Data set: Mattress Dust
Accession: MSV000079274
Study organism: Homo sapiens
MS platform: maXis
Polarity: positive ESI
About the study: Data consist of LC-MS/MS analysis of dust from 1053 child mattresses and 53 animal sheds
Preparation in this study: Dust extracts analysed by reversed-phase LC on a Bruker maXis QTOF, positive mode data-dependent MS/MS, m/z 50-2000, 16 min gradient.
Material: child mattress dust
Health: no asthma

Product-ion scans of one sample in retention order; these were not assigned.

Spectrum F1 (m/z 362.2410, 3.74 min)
159.069 | 0.04; 362.242 | 1.00

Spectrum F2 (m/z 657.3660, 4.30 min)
657.368 | 1.00

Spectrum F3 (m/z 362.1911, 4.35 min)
361.218 | 1.00; 362.194 | 0.20; 362.227 | 0.19

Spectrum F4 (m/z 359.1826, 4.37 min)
174.073 | 0.97; 177.112 | 1.00; 189.046 | 0.96; 216.124 | 0.92; 233.069 | 0.92

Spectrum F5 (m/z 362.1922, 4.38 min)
245.071 | 1.00; 360.209 | 0.57

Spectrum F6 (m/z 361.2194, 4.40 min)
359.197 | 0.07; 361.221 | 1.00

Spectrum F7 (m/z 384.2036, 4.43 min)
384.204 | 1.00

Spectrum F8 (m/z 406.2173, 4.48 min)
403.716 | 0.09; 406.217 | 1.00

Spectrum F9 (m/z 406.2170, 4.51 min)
227.058 | 1.00

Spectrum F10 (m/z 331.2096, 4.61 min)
227.062 | 0.03; 245.074 | 0.02; 329.191 | 0.13; 331.208 | 1.00

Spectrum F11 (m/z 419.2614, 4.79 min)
417.247 | 0.05; 419.262 | 1.00

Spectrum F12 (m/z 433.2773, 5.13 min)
168.076 | 0.05; 431.221 | 0.20; 433.278 | 1.00

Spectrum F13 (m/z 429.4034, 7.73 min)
243.164 | 0.07; 261.171 | 0.09; 269.179 | 0.07; 287.193 | 0.18; 296.294 | 1.00; 297.296 | 0.24; 298.299 | 0.08; 349.133 | 0.14; 367.145 | 0.13; 369.134 | 0.08; 385.148 | 0.09; 387.150 | 0.05; 423.165 | 0.06; 429.407 | 0.06

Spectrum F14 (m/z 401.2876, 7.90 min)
296.295 | 1.00; 297.298 | 0.34; 298.302 | 0.04; 399.177 | 0.05; 401.287 | 0.53

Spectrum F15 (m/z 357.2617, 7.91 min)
282.286 | 0.06; 296.294 | 1.00; 297.295 | 0.17; 298.299 | 0.05; 357.261 | 0.39

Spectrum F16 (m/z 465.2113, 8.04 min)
274.119 | 0.05; 383.157 | 0.07; 384.152 | 0.06; 385.292 | 1.00; 386.294 | 0.20; 401.165 | 0.12; 419.175 | 0.23; 437.187 | 0.08; 438.196 | 0.07

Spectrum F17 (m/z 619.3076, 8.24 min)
499.357 | 0.14; 539.346 | 0.04; 617.368 | 0.08; 619.308 | 1.00

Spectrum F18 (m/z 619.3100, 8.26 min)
499.356 | 0.09; 500.364 | 0.02; 539.342 | 0.02; 617.367 | 0.08; 619.311 | 1.00

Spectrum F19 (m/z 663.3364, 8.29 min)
371.157 | 0.03; 543.385 | 0.08; 544.387 | 0.02; 661.393 | 0.03; 663.335 | 1.00

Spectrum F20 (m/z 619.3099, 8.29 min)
499.360 | 0.07; 617.371 | 0.15; 619.311 | 1.00

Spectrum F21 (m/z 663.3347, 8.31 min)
337.205 | 0.04; 543.387 | 0.11; 661.391 | 0.04; 663.336 | 1.00

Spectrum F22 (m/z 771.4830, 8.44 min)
767.995 | 0.06; 768.491 | 0.05; 771.487 | 1.00

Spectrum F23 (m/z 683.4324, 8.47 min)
597.313 | 0.02; 683.433 | 1.00

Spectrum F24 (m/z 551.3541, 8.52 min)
465.248 | 0.06; 551.354 | 1.00

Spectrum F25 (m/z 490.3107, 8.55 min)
133.087 | 0.10; 144.081 | 0.05; 177.110 | 0.08; 289.158 | 0.05; 487.297 | 0.06; 487.360 | 0.08; 487.805 | 0.08; 488.327 | 0.05; 490.311 | 1.00

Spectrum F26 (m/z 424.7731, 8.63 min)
324.326 | 1.00; 325.329 | 0.11; 385.175 | 0.03

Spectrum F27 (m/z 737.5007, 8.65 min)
737.500 | 1.00

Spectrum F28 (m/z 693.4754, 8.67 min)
693.475 | 1.00; 693.745 | 0.01

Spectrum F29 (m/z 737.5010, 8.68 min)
737.502 | 1.00

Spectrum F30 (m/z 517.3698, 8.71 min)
517.371 | 1.00

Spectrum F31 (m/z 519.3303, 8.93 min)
133.086 | 0.10; 144.078 | 0.09; 311.022 | 0.05; 385.188 | 0.08; 481.256 | 0.05; 517.368 | 0.68; 519.330 | 1.00

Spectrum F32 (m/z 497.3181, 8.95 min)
133.089 | 0.05; 177.112 | 0.04; 289.165 | 0.05; 494.802 | 0.05; 497.317 | 1.00

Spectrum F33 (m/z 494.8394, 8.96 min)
133.086 | 0.80; 144.076 | 0.55; 177.115 | 0.55; 289.154 | 1.00; 333.188 | 0.59; 377.213 | 0.53; 399.275 | 0.59; 427.206 | 0.70

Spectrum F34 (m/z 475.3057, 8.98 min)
177.113 | 0.07; 333.193 | 0.07; 375.210 | 0.06; 472.803 | 0.05; 473.344 | 0.37; 475.305 | 1.00

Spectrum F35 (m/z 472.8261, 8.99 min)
133.087 | 1.00; 144.075 | 0.61; 177.111 | 0.83; 188.099 | 0.66; 251.084 | 0.91; 333.184 | 0.83

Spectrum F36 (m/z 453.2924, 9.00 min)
133.085 | 0.07; 177.107 | 0.13; 450.786 | 0.07; 451.292 | 0.07; 453.292 | 1.00

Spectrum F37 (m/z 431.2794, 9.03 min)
311.293 | 1.00; 312.298 | 0.19; 429.316 | 0.16; 431.279 | 0.21

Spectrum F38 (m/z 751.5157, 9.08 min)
751.517 | 1.00

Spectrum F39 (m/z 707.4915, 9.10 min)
707.491 | 1.00

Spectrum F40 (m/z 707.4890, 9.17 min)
707.492 | 1.00

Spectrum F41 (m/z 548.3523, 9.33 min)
112.051 | 0.04; 133.087 | 0.08; 142.062 | 0.05; 144.080 | 0.06; 155.071 | 0.07; 177.111 | 0.04; 333.189 | 0.05; 545.341 | 0.04; 545.396 | 0.04; 545.834 | 0.04; 548.352 | 1.00

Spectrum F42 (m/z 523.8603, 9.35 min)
133.086 | 1.00; 144.077 | 0.66; 166.089 | 0.48; 289.164 | 0.56; 333.186 | 0.58; 377.215 | 0.41; 420.233 | 0.52

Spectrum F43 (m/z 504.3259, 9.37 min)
133.086 | 0.05; 144.075 | 0.03; 166.088 | 0.07; 289.155 | 0.07; 333.184 | 0.05; 377.212 | 0.07; 501.819 | 0.04; 504.325 | 1.00

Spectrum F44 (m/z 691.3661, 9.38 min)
691.365 | 1.00; 691.455 | 0.04

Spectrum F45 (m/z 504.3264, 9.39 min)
115.966 | 0.04; 133.085 | 0.05; 144.075 | 0.08; 333.186 | 0.05; 419.217 | 0.04; 502.384 | 0.06; 504.325 | 1.00

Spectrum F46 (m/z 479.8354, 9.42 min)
133.085 | 1.00; 166.090 | 0.61; 177.114 | 0.50; 188.105 | 0.60; 221.141 | 0.75; 289.160 | 0.60; 333.188 | 0.76; 375.204 | 0.50; 378.217 | 0.47

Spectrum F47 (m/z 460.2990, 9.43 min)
133.083 | 0.06; 166.087 | 0.05; 177.109 | 0.05; 457.290 | 0.06; 460.300 | 1.00

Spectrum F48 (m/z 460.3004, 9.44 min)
133.087 | 0.05; 377.210 | 0.04; 458.301 | 0.04; 460.299 | 1.00

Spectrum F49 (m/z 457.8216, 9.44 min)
144.077 | 0.73; 177.115 | 1.00; 333.190 | 0.79; 377.211 | 0.66

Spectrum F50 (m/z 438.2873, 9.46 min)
144.076 | 0.25; 435.283 | 0.20; 435.789 | 0.29; 438.286 | 1.00

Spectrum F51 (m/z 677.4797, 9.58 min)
177.115 | 0.03; 677.480 | 1.00

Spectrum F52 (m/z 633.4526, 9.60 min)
177.110 | 0.05; 633.453 | 1.00

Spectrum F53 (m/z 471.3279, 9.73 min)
363.170 | 0.04; 413.322 | 0.11; 471.328 | 1.00

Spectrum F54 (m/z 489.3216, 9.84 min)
133.087 | 0.06; 144.082 | 0.06; 177.115 | 0.06; 221.140 | 0.05; 486.796 | 0.06; 487.349 | 0.09; 489.322 | 1.00

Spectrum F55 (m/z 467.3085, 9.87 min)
133.085 | 0.07; 177.112 | 0.13; 464.789 | 0.07; 467.308 | 1.00

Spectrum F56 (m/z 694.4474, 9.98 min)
133.089 | 0.05; 144.078 | 0.04; 166.088 | 0.05; 177.111 | 0.07; 188.104 | 0.05; 378.209 | 0.05; 691.498 | 0.35; 692.499 | 0.20; 694.448 | 1.00

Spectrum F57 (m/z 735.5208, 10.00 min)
735.520 | 1.00

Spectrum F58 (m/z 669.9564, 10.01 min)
133.086 | 0.93; 144.076 | 1.00; 166.091 | 0.48; 177.112 | 0.58; 333.187 | 0.53; 377.214 | 0.56

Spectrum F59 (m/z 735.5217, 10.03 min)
735.520 | 1.00

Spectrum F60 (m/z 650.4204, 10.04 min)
144.075 | 0.03; 177.114 | 0.03; 289.161 | 0.03; 333.195 | 0.03; 647.469 | 0.36; 648.476 | 0.33; 650.419 | 1.00
